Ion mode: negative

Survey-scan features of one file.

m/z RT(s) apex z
797.594 1030 3.0e1 -
1147.830 1030 2.5e1 -
1080.794 1030 1.8e1 -
655.493 1030 4.2e1 -
695.534 1030 3.4e1 -
1013.783 1030 2.0e1 -
1094.800 1030 1.9e1 -
1183.813 1030 1.8e1 -
991.717 1031 6.3e1 -
1179.844 1031 4.4e1 -
805.606 1031 4.2e1 -
773.588 1031 3.7e1 -
201.850 1031 2.9e1 -
872.666 1031 2.5e1 -
914.645 1031 2.1e1 -
763.616 1031 1.8e1 -
599.373 1032 4.2e1 -
795.604 1032 4.1e1 -
1092.808 1032 3.7e1 -
1441.031 1032 3.3e1 -
691.524 1032 2.7e1 -
569.404 1032 2.2e1 -
685.506 1032 5.9e1 -
719.621 1033 6.0e1 1
725.531 1033 5.0e1 -
701.498 1033 4.1e1 -
369.301 1033 3.2e1 -
874.665 1033 2.6e1 -
1007.751 1033 2.4e1 -
153.866 1033 1.7e1 -
859.618 1033 4.4e1 -
900.650 1033 4.1e1 -
714.502 1033 3.4e1 -
1103.795 1033 3.1e1 1
1163.820 1033 2.5e1 -
725.552 1034 4.2e1 -
681.516 1034 3.1e1 -
1121.828 1034 3.1e1 -
234.819 1034 4.6e1 -
672.515 1034 4.4e1 -
497.336 1034 3.2e1 -
715.500 1034 3.2e1 -
1161.840 1034 2.3e1 -
721.463 1034 1.5e1 -
1005.741 1035 4.1e1 -
1137.831 1035 3.6e1 -
1180.826 1035 3.2e1 1
641.444 1035 2.8e1 -
264.165 1035 2.1e1 -
713.176 1035 2.0e1 -
339.192 1035 1.7e1 -
219.842 1035 1.7e1 -
918.666 1035 5.8e1 -
847.605 1035 4.6e1 -
1103.808 1035 4.3e1 -
911.696 1035 4.2e1 1
993.706 1035 3.4e1 -
1033.761 1035 2.5e1 -
884.657 1035 2.0e1 -
137.891 1036 2.1e1 -
787.549 1036 5.2e1 -
1078.757 1036 4.5e1 -
734.607 1036 2.1e1 -
928.690 1036 1.8e1 -
153.871 1036 1.7e1 -
265.152 1036 1.4e1 -
833.608 1037 2.4e1 -
1106.817 1037 2.4e1 -
861.626 1037 2.3e1 -
693.550 1037 1.6e1 -
1180.845 1037 3.5e1 -
1118.812 1037 3.0e1 -
978.712 1037 2.4e1 -
293.183 1037 2.3e1 -
791.578 1037 2.2e1 -
925.226 1037 1.4e1 -
1442.010 1037 1.2e1 -
829.608 1038 5.5e1 1
627.438 1038 3.1e1 -
501.394 1038 1.3e1 -
933.662 1038 2.7e1 1
1133.839 1039 5.6e1 1
485.277 1039 5.6e1 -
1079.779 1039 4.0e1 -
883.682 1039 2.7e1 -
1132.820 1039 2.4e1 -
1104.809 1039 3.2e1 -
1036.747 1039 2.1e1 -
713.170 1039 2.0e1 -
102.933 1039 1.8e1 -
1075.792 1039 1.7e1 -
900.644 1040 6.0e1 -
1065.793 1040 5.9e1 1
920.667 1040 4.3e1 -
483.337 1040 2.8e1 -
264.167 1040 1.6e1 -
1093.783 1040 3.4e1 -
236.816 1040 3.1e1 -
721.515 1040 2.7e1 -
613.424 1040 2.5e1 -
235.818 1040 2.2e1 -
891.662 1040 2.1e1 -
1138.835 1040 2.1e1 -
339.198 1040 2.0e1 -
983.749 1040 1.5e1 -
1091.802 1041 4.6e1 -
132.899 1041 4.0e1 -
715.490 1041 2.6e1 -
1019.736 1041 2.0e1 -
184.859 1041 1.4e1 -
113.926 1041 4.8e1 -
846.615 1041 4.7e1 -
1047.772 1041 3.3e1 -
1440.028 1041 2.6e1 -
797.617 1041 2.5e1 -
928.676 1041 1.8e1 -
101.931 1042 5.6e1 -
846.608 1042 4.7e1 -
759.600 1042 3.3e1 -
1141.789 1042 2.6e1 -
998.784 1042 2.2e1 -
946.681 1042 1.9e1 -
944.702 1042 4.4e1 -
711.496 1042 4.0e1 -
773.589 1042 3.0e1 -
1094.816 1042 2.2e1 -
1034.759 1042 2.1e1 -
717.559 1042 2.0e1 -
1169.817 1042 1.5e1 -
741.515 1043 6.0e1 1
667.527 1043 3.4e1 -
713.186 1043 2.4e1 -
755.489 1043 1.8e1 -
1105.805 1043 5.0e1 1
993.727 1043 3.7e1 -
1108.778 1043 3.0e1 -
938.662 1043 2.9e1 -
1013.738 1043 2.7e1 -
1197.777 1043 1.8e1 -
853.685 1043 1.4e1 -
1134.823 1044 5.5e1 -
1117.810 1044 3.7e1 -
805.623 1044 3.5e1 -
1149.827 1044 3.4e1 -
153.868 1044 2.1e1 -
1159.833 1044 2.0e1 -
1094.778 1044 1.9e1 -
528.458 1044 1.8e1 -
911.693 1044 4.0e1 -
164.835 1044 3.4e1 -
945.696 1044 3.4e1 -
932.679 1044 3.3e1 -
585.393 1044 2.9e1 -
782.597 1044 2.9e1 -
201.855 1044 2.8e1 -
489.403 1044 2.5e1 -
1129.800 1044 2.1e1 -
781.610 1045 4.7e1 -
727.497 1045 4.0e1 -
1008.752 1045 2.9e1 -
1106.799 1045 2.3e1 -
959.639 1045 2.1e1 -
249.146 1045 1.9e1 -
1120.830 1045 5.0e1 -
799.599 1045 3.2e1 -
728.527 1045 2.6e1 -
406.273 1046 2.7e1 -
793.607 1046 2.2e1 -
201.808 1046 1.5e1 -
1091.815 1046 3.4e1 -
218.820 1046 3.2e1 -
925.697 1046 3.1e1 -
541.418 1046 1.7e1 -
1103.787 1047 4.4e1 -
797.596 1047 3.2e1 -
1080.781 1047 1.9e1 -
847.630 1047 2.9e1 -
767.627 1047 2.5e1 -
1078.786 1048 5.3e1 -
452.326 1048 4.4e1 -
904.693 1048 4.1e1 -
997.780 1048 3.5e1 -
861.581 1048 2.3e1 -
1118.837 1048 2.1e1 -
904.672 1048 4.6e1 -
627.451 1048 4.2e1 -
1117.820 1048 3.5e1 -
1047.750 1049 2.7e1 -
293.176 1049 2.0e1 -
1152.832 1049 1.3e1 -
931.670 1049 5.8e1 -
1136.832 1049 5.4e1 -
943.698 1049 4.8e1 -
937.659 1049 4.5e1 -
113.922 1049 3.5e1 -
720.615 1049 3.4e1 -
1066.773 1049 2.5e1 -
933.656 1049 2.4e1 -
1033.730 1049 2.3e1 -
1046.755 1049 2.2e1 -
